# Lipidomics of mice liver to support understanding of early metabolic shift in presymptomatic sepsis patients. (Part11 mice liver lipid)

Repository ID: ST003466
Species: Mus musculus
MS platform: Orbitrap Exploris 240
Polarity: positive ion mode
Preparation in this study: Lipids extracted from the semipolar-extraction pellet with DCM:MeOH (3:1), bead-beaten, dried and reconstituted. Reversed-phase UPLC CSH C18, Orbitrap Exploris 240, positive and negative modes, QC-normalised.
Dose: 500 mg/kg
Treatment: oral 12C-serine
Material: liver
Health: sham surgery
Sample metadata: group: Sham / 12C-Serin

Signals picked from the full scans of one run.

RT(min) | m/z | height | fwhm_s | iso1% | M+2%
13.26 | 732.542 | 5.2e5 | 9 | - | -
13.26 | 794.209 | 4.9e5 | 8 | - | -
13.26 | 774.195 | 4.8e5 | 7 | - | -
13.26 | 783.452 | 4.4e5 | 13 | - | -
13.26 | 825.480 | 4.3e5 | 5 | - | -
13.26 | 1125.832 | 4.2e5 | 9 | 80 | -
13.26 | 776.196 | 4.1e5 | 5 | - | -
13.26 | 881.261 | 4.0e5 | 9 | - | -
13.26 | 764.895 | 3.9e5 | 5 | - | -
13.26 | 737.214 | 3.9e5 | 10 | - | -
13.26 | 798.212 | 3.9e5 | 7 | - | -
13.26 | 856.305 | 3.9e5 | 7 | 94 | -
13.26 | 904.275 | 3.7e5 | 3 | - | -
13.26 | 779.354 | 3.4e5 | 5 | - | -
13.26 | 760.003 | 3.1e5 | 6 | - | -
13.26 | 734.048 | 3.0e5 | 7 | - | -
13.26 | 921.676 | 3.0e5 | 7 | - | -
13.26 | 771.567 | 2.8e5 | 7 | - | -
13.27 | 822.602 | 8.0e5 | 6 | - | -
13.27 | 769.564 | 7.2e5 | 11 | - | -
13.27 | 790.460 | 7.1e5 | 9 | - | -
13.27 | 782.573 | 6.8e5 | 13 | - | -
13.27 | 863.633 | 6.5e5 | 12 | - | -
13.27 | 757.560 | 6.5e5 | 8 | - | -
13.27 | 803.341 | 6.2e5 | 4 | - | -
13.27 | 823.479 | 6.2e5 | 6 | - | -
13.27 | 828.983 | 5.8e5 | 8 | - | -
13.27 | 766.235 | 5.8e5 | 9 | 114 | -
13.27 | 816.099 | 5.5e5 | 12 | - | -
13.27 | 827.108 | 5.2e5 | 7 | - | -
13.27 | 754.890 | 5.1e5 | 7 | - | -
13.27 | 826.982 | 5.0e5 | 7 | - | -
13.27 | 795.961 | 5.0e5 | 6 | 86 | -
13.27 | 1140.343 | 5.0e5 | 9 | - | -
13.27 | 848.997 | 4.7e5 | 6 | - | -
13.27 | 816.224 | 4.6e5 | 7 | - | -
13.27 | 790.699 | 4.6e5 | 7 | - | -
13.27 | 828.858 | 4.4e5 | 5 | - | -
13.27 | 738.656 | 4.4e5 | 3 | - | -
13.27 | 839.867 | 4.3e5 | 7 | - | -
13.27 | 834.486 | 4.3e5 | 5 | - | -
13.27 | 916.084 | 4.3e5 | 5 | - | -
13.27 | 784.242 | 4.3e5 | 5 | - | -
13.27 | 828.733 | 4.3e5 | 7 | - | -
13.27 | 777.826 | 4.2e5 | 10 | - | -
13.27 | 751.664 | 4.1e5 | 8 | - | -
13.27 | 766.453 | 4.1e5 | 5 | - | -
13.27 | 861.505 | 3.8e5 | 7 | - | -
13.27 | 868.637 | 3.8e5 | 10 | - | -
13.27 | 756.896 | 3.7e5 | 5 | - | -
13.27 | 777.947 | 3.6e5 | 7 | - | -
13.27 | 719.536 | 3.5e5 | 9 | - | -
13.28 | 900.708 | 1.2e6 | 5 | 72 | 24
13.28 | 790.583 | 9.5e5 | 8 | - | -
13.28 | 821.605 | 7.8e5 | 9 | - | -
13.28 | 756.561 | 7.4e5 | 9 | - | -
13.28 | 746.887 | 6.9e5 | 7 | - | -
13.28 | 818.563 | 6.5e5 | 4 | - | -
13.28 | 825.356 | 6.2e5 | 8 | - | -
13.28 | 779.242 | 6.1e5 | 12 | - | -
13.28 | 784.954 | 5.7e5 | 11 | - | -
13.28 | 805.216 | 5.7e5 | 8 | - | -
13.28 | 823.355 | 5.7e5 | 9 | - | -
13.28 | 787.574 | 5.6e5 | 5 | - | -
13.28 | 756.445 | 5.5e5 | 9 | - | -
13.28 | 805.095 | 5.5e5 | 11 | - | -
13.28 | 740.217 | 5.5e5 | 10 | - | -
13.28 | 785.692 | 5.5e5 | 6 | 79 | -
13.28 | 836.115 | 5.4e5 | 6 | - | -
13.28 | 810.472 | 5.4e5 | 9 | - | -
13.28 | 759.896 | 5.4e5 | 11 | 69 | -
13.28 | 776.076 | 5.3e5 | 11 | 103 | -
13.28 | 753.557 | 5.3e5 | 10 | - | -
13.28 | 818.101 | 5.3e5 | 9 | - | -
13.28 | 745.216 | 5.1e5 | 5 | - | -
13.28 | 785.915 | 4.6e5 | 6 | - | -
13.28 | 837.992 | 4.3e5 | 7 | - | -
13.28 | 821.726 | 4.2e5 | 6 | - | -
13.28 | 756.668 | 4.2e5 | 6 | - | -
13.28 | 834.236 | 4.2e5 | 5 | - | -
13.28 | 665.512 | 4.2e5 | 3 | - | -
13.28 | 769.067 | 4.0e5 | 10 | - | -
13.28 | 946.692 | 3.9e5 | 6 | - | -
13.28 | 830.859 | 3.9e5 | 6 | - | -
13.28 | 848.873 | 3.8e5 | 5 | - | -
13.28 | 772.789 | 3.7e5 | 3 | - | -
13.28 | 865.636 | 3.6e5 | 10 | - | -
13.28 | 843.243 | 3.5e5 | 6 | - | -
13.28 | 781.019 | 3.5e5 | 5 | - | -
13.28 | 768.817 | 3.3e5 | 5 | - | -
13.28 | 744.992 | 3.3e5 | 6 | - | -
13.29 | 785.582 | 9.0e5 | 9 | - | -
13.29 | 803.590 | 8.7e5 | 12 | - | -
13.29 | 872.680 | 8.1e5 | 5 | 60 | -
13.29 | 764.569 | 7.4e5 | 14 | - | -
13.29 | 767.788 | 7.4e5 | 7 | - | -
13.29 | 781.576 | 7.2e5 | 14 | - | -
13.29 | 823.605 | 6.7e5 | 10 | - | -
13.29 | 774.457 | 6.4e5 | 9 | - | -
13.29 | 769.456 | 6.3e5 | 5 | - | -
13.29 | 797.836 | 5.8e5 | 10 | - | -
13.29 | 845.122 | 5.7e5 | 7 | - | -
13.29 | 751.555 | 5.7e5 | 8 | - | -
13.29 | 777.686 | 5.4e5 | 8 | - | -
13.29 | 886.694 | 5.3e5 | 5 | 69 | -
13.29 | 812.348 | 5.3e5 | 8 | - | -
13.29 | 876.141 | 5.2e5 | 5 | - | -
13.29 | 787.466 | 5.2e5 | 6 | - | -
13.29 | 814.223 | 5.2e5 | 7 | - | -
13.29 | 861.632 | 5.1e5 | 11 | - | -
13.29 | 767.898 | 4.9e5 | 6 | - | -
13.29 | 856.129 | 4.9e5 | 6 | - | -
13.29 | 785.078 | 4.7e5 | 12 | - | -
13.29 | 753.445 | 4.7e5 | 7 | - | -
13.29 | 767.067 | 4.7e5 | 7 | - | -
13.29 | 787.204 | 4.7e5 | 7 | - | -
13.29 | 927.689 | 4.5e5 | 7 | - | -
13.29 | 805.340 | 4.5e5 | 8 | - | -
13.29 | 793.583 | 4.5e5 | 12 | 121 | -
13.29 | 808.845 | 4.4e5 | 7 | - | -
13.29 | 835.990 | 4.3e5 | 7 | - | -
13.29 | 806.970 | 4.0e5 | 3 | - | -
13.29 | 761.340 | 4.0e5 | 7 | - | -
13.29 | 798.921 | 4.0e5 | 6 | - | -
13.29 | 746.774 | 3.9e5 | 7 | - | -
13.29 | 749.886 | 3.8e5 | 8 | - | -
13.29 | 750.109 | 3.6e5 | 6 | - | -
13.29 | 740.325 | 3.5e5 | 4 | - | -
13.29 | 837.865 | 3.4e5 | 9 | - | -
13.29 | 746.993 | 2.9e5 | 4 | - | -
13.29 | 452.395 | 2.9e5 | 19 | - | -
13.29 | 804.970 | 2.9e5 | 5 | - | -
13.30 | 758.115 | 7.4e5 | 4 | - | -
13.30 | 775.908 | 7.3e5 | 6 | - | -
13.30 | 811.601 | 7.2e5 | 17 | - | -
13.30 | 825.106 | 6.2e5 | 11 | - | -
13.30 | 814.100 | 6.0e5 | 10 | - | -
13.30 | 782.355 | 5.8e5 | 5 | - | -
13.30 | 832.363 | 5.7e5 | 9 | - | -
13.30 | 782.467 | 5.6e5 | 6 | - | -
13.30 | 812.473 | 5.3e5 | 4 | - | -
13.30 | 780.574 | 5.1e5 | 13 | 104 | -
13.30 | 769.347 | 5.0e5 | 5 | 105 | -
13.30 | 754.779 | 4.8e5 | 7 | - | -
13.30 | 776.126 | 4.7e5 | 6 | - | -
13.30 | 865.574 | 4.6e5 | 5 | 63 | -
13.30 | 817.850 | 4.6e5 | 7 | - | -
13.30 | 808.717 | 4.5e5 | 10 | - | -
13.30 | 805.262 | 4.3e5 | 5 | - | -
13.30 | 764.454 | 4.3e5 | 6 | 154 | -
13.30 | 815.976 | 4.3e5 | 9 | - | -
13.30 | 792.832 | 4.2e5 | 6 | - | -
13.30 | 764.340 | 4.1e5 | 6 | 117 | -
13.30 | 788.914 | 4.0e5 | 10 | - | -
13.30 | 1154.854 | 4.0e5 | 3 | 92 | -
13.30 | 894.660 | 3.9e5 | 7 | - | -
13.30 | 852.500 | 3.8e5 | 5 | - | -
13.30 | 743.437 | 3.8e5 | 5 | - | -
13.30 | 1155.103 | 3.8e5 | 3 | - | -
13.30 | 785.800 | 3.7e5 | 3 | - | -
13.30 | 850.500 | 3.4e5 | 3 | - | -
13.30 | 888.652 | 3.3e5 | 7 | - | -
13.30 | 792.087 | 3.3e5 | 9 | - | -
13.30 | 866.886 | 3.2e5 | 6 | - | -
13.30 | 770.319 | 3.2e5 | 5 | - | -
13.30 | 984.722 | 3.1e5 | 6 | - | -
13.31 | 806.599 | 9.0e5 | 8 | - | -
13.31 | 777.574 | 7.5e5 | 12 | - | -
13.31 | 819.605 | 7.2e5 | 7 | - | -
13.31 | 801.469 | 6.9e5 | 12 | - | -
13.31 | 817.603 | 6.4e5 | 12 | - | -
13.31 | 783.576 | 5.9e5 | 14 | - | -
13.31 | 782.242 | 5.8e5 | 7 | - | -
13.31 | 806.716 | 5.7e5 | 8 | - | -
13.31 | 786.830 | 5.6e5 | 9 | - | -
13.31 | 839.618 | 5.6e5 | 10 | - | -
13.31 | 904.671 | 5.5e5 | 12 | - | -
13.31 | 754.556 | 5.4e5 | 10 | - | -
13.31 | 776.015 | 5.3e5 | 5 | - | -
13.31 | 852.626 | 5.2e5 | 7 | - | -
13.31 | 821.479 | 5.2e5 | 9 | - | -
13.31 | 826.608 | 5.0e5 | 3 | - | -
13.31 | 801.215 | 4.5e5 | 4 | - | -
13.31 | 800.145 | 4.5e5 | 6 | - | -
13.31 | 779.019 | 4.4e5 | 8 | - | -
13.31 | 809.928 | 4.4e5 | 3 | - | -
13.31 | 824.983 | 4.4e5 | 9 | - | -
13.31 | 808.475 | 4.4e5 | 6 | - | -
13.31 | 806.847 | 4.3e5 | 7 | - | -
13.31 | 841.614 | 4.3e5 | 5 | - | -
13.31 | 832.234 | 4.3e5 | 9 | - | -
13.31 | 965.713 | 4.2e5 | 11 | - | -
13.31 | 751.446 | 4.2e5 | 3 | 132 | -
13.31 | 798.477 | 3.9e5 | 7 | - | -
13.31 | 793.696 | 3.8e5 | 9 | - | -
13.31 | 852.251 | 3.8e5 | 7 | - | -
13.31 | 798.697 | 3.7e5 | 6 | - | -
13.31 | 939.101 | 3.5e5 | 8 | - | -
13.31 | 826.733 | 3.3e5 | 7 | - | -
13.31 | 758.448 | 3.3e5 | 7 | - | -
13.31 | 813.975 | 3.0e5 | 8 | - | -
13.31 | 919.675 | 2.9e5 | 8 | - | -
13.31 | 811.487 | 2.9e5 | 5 | - | -
13.31 | 865.137 | 2.7e5 | 3 | - | -
13.31 | 853.057 | 2.3e5 | 7 | - | -
13.31 | 872.392 | 2.3e5 | 7 | - | -
13.31 | 821.228 | 2.3e5 | 7 | - | -
13.32 | 803.474 | 7.3e5 | 7 | - | -
13.32 | 785.466 | 6.6e5 | 5 | - | -
13.32 | 800.255 | 6.0e5 | 4 | - | -
13.32 | 746.553 | 5.7e5 | 7 | - | -
13.32 | 771.013 | 5.7e5 | 5 | - | -
13.32 | 777.458 | 5.6e5 | 9 | - | -
13.32 | 779.454 | 5.3e5 | 9 | 76 | -
13.32 | 795.256 | 5.3e5 | 5 | - | -
13.32 | 863.258 | 5.1e5 | 5 | - | -
13.32 | 812.224 | 5.1e5 | 6 | - | -
13.32 | 859.629 | 5.0e5 | 9 | - | -
13.32 | 765.574 | 4.7e5 | 10 | - | -
13.32 | 834.365 | 4.5e5 | 6 | - | -
13.32 | 784.020 | 4.5e5 | 7 | - | -
13.32 | 780.796 | 4.4e5 | 6 | - | -
13.32 | 1169.364 | 4.3e5 | 7 | - | -
13.32 | 759.451 | 4.2e5 | 8 | 126 | -
13.32 | 756.226 | 4.2e5 | 8 | - | -
13.32 | 830.488 | 4.1e5 | 5 | - | -
13.32 | 1183.876 | 4.0e5 | 5 | - | -
13.32 | 855.876 | 4.0e5 | 5 | - | -
13.32 | 800.036 | 3.9e5 | 6 | - | -
13.32 | 763.007 | 3.8e5 | 6 | - | -
13.32 | 786.587 | 3.8e5 | 7 | - | -
13.32 | 795.141 | 3.8e5 | 6 | 114 | -
13.32 | 761.117 | 3.8e5 | 5 | 173 | -
13.32 | 816.267 | 3.6e5 | 4 | - | -
13.32 | 787.245 | 3.5e5 | 4 | - | -
13.32 | 717.538 | 3.4e5 | 12 | - | -
13.32 | 1067.791 | 3.3e5 | 6 | - | -
13.32 | 788.956 | 3.3e5 | 10 | - | -
13.32 | 777.790 | 3.1e5 | 3 | - | -
13.32 | 916.286 | 3.0e5 | 9 | - | -
13.32 | 822.821 | 3.0e5 | 3 | - | -
13.32 | 939.501 | 3.0e5 | 7 | - | -
13.32 | 799.465 | 2.9e5 | 10 | - | -
13.32 | 950.907 | 2.7e5 | 9 | - | -
13.33 | 801.589 | 7.3e5 | 14 | - | -
13.33 | 759.565 | 6.8e5 | 14 | - | -
13.33 | 796.086 | 6.8e5 | 14 | - | -
13.33 | 749.998 | 6.4e5 | 6 | - | -
13.33 | 816.480 | 6.2e5 | 9 | - | -
13.33 | 828.609 | 6.1e5 | 7 | - | -
13.33 | 772.681 | 6.0e5 | 5 | - | -
13.33 | 788.696 | 6.0e5 | 5 | 78 | -
13.33 | 605.585 | 5.9e5 | 3 | - | -
13.33 | 766.121 | 5.8e5 | 6 | - | -
13.33 | 796.919 | 5.8e5 | 5 | - | -
13.33 | 767.678 | 5.7e5 | 4 | - | -
13.33 | 787.133 | 5.5e5 | 6 | - | -
13.33 | 754.670 | 5.4e5 | 6 | - | -
13.33 | 962.115 | 5.2e5 | 5 | - | -
13.33 | 808.040 | 5.1e5 | 4 | - | -
13.33 | 644.598 | 4.4e5 | 4 | - | -
13.33 | 778.912 | 4.4e5 | 14 | - | -
13.33 | 790.249 | 4.3e5 | 6 | - | -
13.33 | 810.346 | 4.0e5 | 5 | - | -
13.33 | 793.473 | 4.0e5 | 6 | - | -
13.33 | 801.924 | 3.9e5 | 5 | - | -
13.33 | 1198.635 | 3.9e5 | 6 | - | -
13.33 | 838.619 | 3.9e5 | 7 | - | -
13.33 | 817.934 | 3.8e5 | 3 | - | -
13.33 | 854.126 | 3.7e5 | 8 | - | -
13.33 | 808.262 | 3.7e5 | 9 | - | -
13.33 | 801.810 | 3.7e5 | 5 | - | -
13.33 | 867.012 | 3.6e5 | 6 | - | -
13.33 | 879.647 | 3.6e5 | 6 | - | -
13.33 | 785.361 | 3.6e5 | 4 | - | -
13.33 | 813.042 | 3.5e5 | 5 | - | -
13.33 | 796.698 | 3.4e5 | 8 | 98 | -
13.33 | 792.029 | 3.4e5 | 8 | - | -
13.33 | 951.109 | 3.4e5 | 5 | - | -
13.33 | 753.003 | 3.2e5 | 3 | - | -
13.33 | 842.998 | 2.8e5 | 7 | - | -
13.33 | 927.291 | 2.7e5 | 5 | - | -
13.33 | 638.564 | 2.5e5 | 3 | - | -
13.33 | 282.905 | 2.3e5 | 15 | - | -
13.34 | 610.540 | 1.3e6 | 5 | 40 | -
13.34 | 835.870 | 6.9e5 | 7 | - | -
13.34 | 791.916 | 6.0e5 | 5 | - | -
13.34 | 767.564 | 5.9e5 | 15 | - | -
13.34 | 832.499 | 5.8e5 | 5 | - | -
13.34 | 686.572 | 5.6e5 | 3 | - | -
13.34 | 779.130 | 5.4e5 | 6 | - | -
13.34 | 797.713 | 5.4e5 | 6 | - | -
13.34 | 848.504 | 5.1e5 | 4 | - | -
13.34 | 626.514 | 4.9e5 | 3 | - | -
13.34 | 803.260 | 4.7e5 | 3 | - | -
13.34 | 813.154 | 4.6e5 | 3 | - | -
13.34 | 973.924 | 4.4e5 | 4 | - | -
13.34 | 774.238 | 4.4e5 | 7 | - | -
13.34 | 950.704 | 4.4e5 | 10 | - | -
13.34 | 846.997 | 4.3e5 | 4 | - | -
13.34 | 691.529 | 4.2e5 | 5 | - | -
13.34 | 774.018 | 4.2e5 | 4 | - | -
13.34 | 767.459 | 3.9e5 | 3 | - | -
13.34 | 1184.126 | 3.9e5 | 6 | - | -
13.34 | 775.683 | 3.8e5 | 7 | - | -
13.34 | 762.563 | 3.8e5 | 9 | 149 | -
13.34 | 769.123 | 3.6e5 | 7 | - | -
13.34 | 821.108 | 3.6e5 | 5 | - | -
13.34 | 805.149 | 3.6e5 | 6 | - | -
13.34 | 1198.385 | 3.3e5 | 5 | - | -
13.34 | 814.941 | 3.3e5 | 6 | - | -
13.34 | 861.260 | 2.7e5 | 4 | - | -
13.34 | 790.366 | 2.5e5 | 7 | - | -
13.34 | 1038.770 | 2.1e5 | 5 | - | -
13.36 | 565.567 | 9.5e5 | 6 | 39 | -
13.36 | 638.656 | 8.1e5 | 7 | 44 | -
13.36 | 788.577 | 6.4e5 | 8 | - | -
13.36 | 803.092 | 5.3e5 | 15 | - | -
13.36 | 804.928 | 5.2e5 | 5 | - | -
13.36 | 806.480 | 5.1e5 | 5 | - | -
13.36 | 824.278 | 4.3e5 | 7 | 98 | -
13.36 | 788.470 | 4.1e5 | 7 | - | -
13.36 | 707.498 | 3.5e5 | 5 | - | -
13.36 | 1213.400 | 3.5e5 | 4 | - | -
13.36 | 962.715 | 3.4e5 | 6 | - | -
13.36 | 824.730 | 3.2e5 | 4 | - | -
13.36 | 1227.656 | 3.1e5 | 5 | - | -
13.36 | 610.625 | 3.0e5 | 11 | - | -
13.36 | 841.368 | 2.8e5 | 10 | - | -
13.36 | 790.139 | 2.5e5 | 5 | - | -
13.36 | 1227.909 | 2.5e5 | 8 | - | -
13.36 | 540.447 | 1.9e5 | 12 | - | -
13.37 | 835.616 | 6.1e5 | 14 | - | -
13.37 | 775.573 | 5.2e5 | 12 | - | -
13.37 | 603.496 | 4.7e5 | 4 | - | -
13.37 | 811.371 | 4.7e5 | 4 | - | -
13.37 | 817.482 | 4.6e5 | 3 | - | -
13.37 | 733.547 | 4.5e5 | 4 | - | -
13.37 | 835.500 | 4.2e5 | 3 | - | -
13.37 | 830.723 | 4.1e5 | 6 | - | -
13.37 | 752.891 | 4.0e5 | 5 | - | -
13.37 | 368.425 | 3.7e5 | 24 | - | -
13.37 | 799.802 | 3.7e5 | 5 | - | -
13.37 | 780.687 | 3.4e5 | 4 | - | -
13.37 | 1213.146 | 3.1e5 | 5 | - | -
13.37 | 841.495 | 3.1e5 | 7 | - | -
13.37 | 783.691 | 2.9e5 | 5 | - | -
13.37 | 775.462 | 2.7e5 | 4 | 87 | -
13.37 | 804.709 | 2.7e5 | 5 | - | -
13.37 | 916.089 | 2.2e5 | 5 | - | -
13.37 | 739.885 | 1.9e5 | 9 | - | -
13.38 | 802.633 | 1.1e6 | 6 | 48 | -
13.38 | 997.140 | 5.7e5 | 3 | - | -
13.38 | 985.731 | 5.4e5 | 5 | - | -
13.38 | 748.621 | 5.3e5 | 5 | 47 | -
13.38 | 782.132 | 4.6e5 | 6 | - | -
13.38 | 785.249 | 4.0e5 | 7 | - | -
13.38 | 812.099 | 3.8e5 | 7 | - | -
13.38 | 1227.407 | 3.7e5 | 5 | - | -
13.38 | 997.543 | 3.6e5 | 3 | - | -
13.38 | 777.129 | 3.6e5 | 3 | - | -
13.38 | 864.643 | 3.2e5 | 10 | - | -
13.38 | 973.721 | 3.1e5 | 7 | - | -
13.38 | 648.556 | 3.0e5 | 3 | - | -
13.38 | 833.615 | 2.6e5 | 7 | 148 | -
13.38 | 915.878 | 2.1e5 | 4 | - | -
13.39 | 822.642 | 3.7e5 | 3 | - | -
13.39 | 653.512 | 3.5e5 | 3 | - | -
13.39 | 704.619 | 3.5e5 | 3 | - | -
13.39 | 1008.949 | 3.5e5 | 7 | - | -
13.39 | 985.530 | 3.5e5 | 7 | - | -
13.39 | 824.164 | 3.2e5 | 3 | - | -
13.39 | 1241.917 | 3.0e5 | 5 | 82 | -
13.39 | 1256.677 | 2.6e5 | 4 | - | -
13.39 | 814.774 | 2.5e5 | 5 | - | -
13.39 | 630.546 | 2.4e5 | 4 | - | -
13.39 | 717.683 | 2.2e5 | 6 | - | -
13.39 | 830.502 | 1.9e5 | 4 | - | -
13.40 | 683.501 | 1.1e6 | 5 | 45 | -
13.40 | 780.591 | 6.5e5 | 4 | 53 | -
13.40 | 690.603 | 6.3e5 | 4 | 49 | -
13.40 | 1008.747 | 5.0e5 | 7 | - | -
13.40 | 997.342 | 4.0e5 | 7 | - | -
13.40 | 1020.358 | 3.4e5 | 6 | - | -
13.40 | 848.514 | 3.0e5 | 7 | - | -
13.40 | 1271.191 | 2.5e5 | 6 | - | -
13.40 | 843.796 | 2.2e5 | 7 | - | -
13.40 | 725.832 | 2.1e5 | 5 | - | -
13.40 | 785.755 | 1.8e5 | 4 | - | -
13.40 | 997.744 | 1.8e5 | 5 | - | -
13.40 | 856.300 | 1.5e5 | 5 | - | -
13.41 | 804.593 | 6.8e5 | 6 | - | -
13.41 | 1009.150 | 3.5e5 | 5 | - | -
13.41 | 853.300 | 2.9e5 | 5 | - | -
13.41 | 1270.939 | 2.8e5 | 7 | 100 | -
13.41 | 853.470 | 2.8e5 | 5 | - | -
13.41 | 742.271 | 2.7e5 | 5 | - | -
13.41 | 742.556 | 2.5e5 | 6 | - | -
13.41 | 1256.427 | 2.0e5 | 6 | - | -
13.41 | 820.605 | 1.9e5 | 5 | - | -
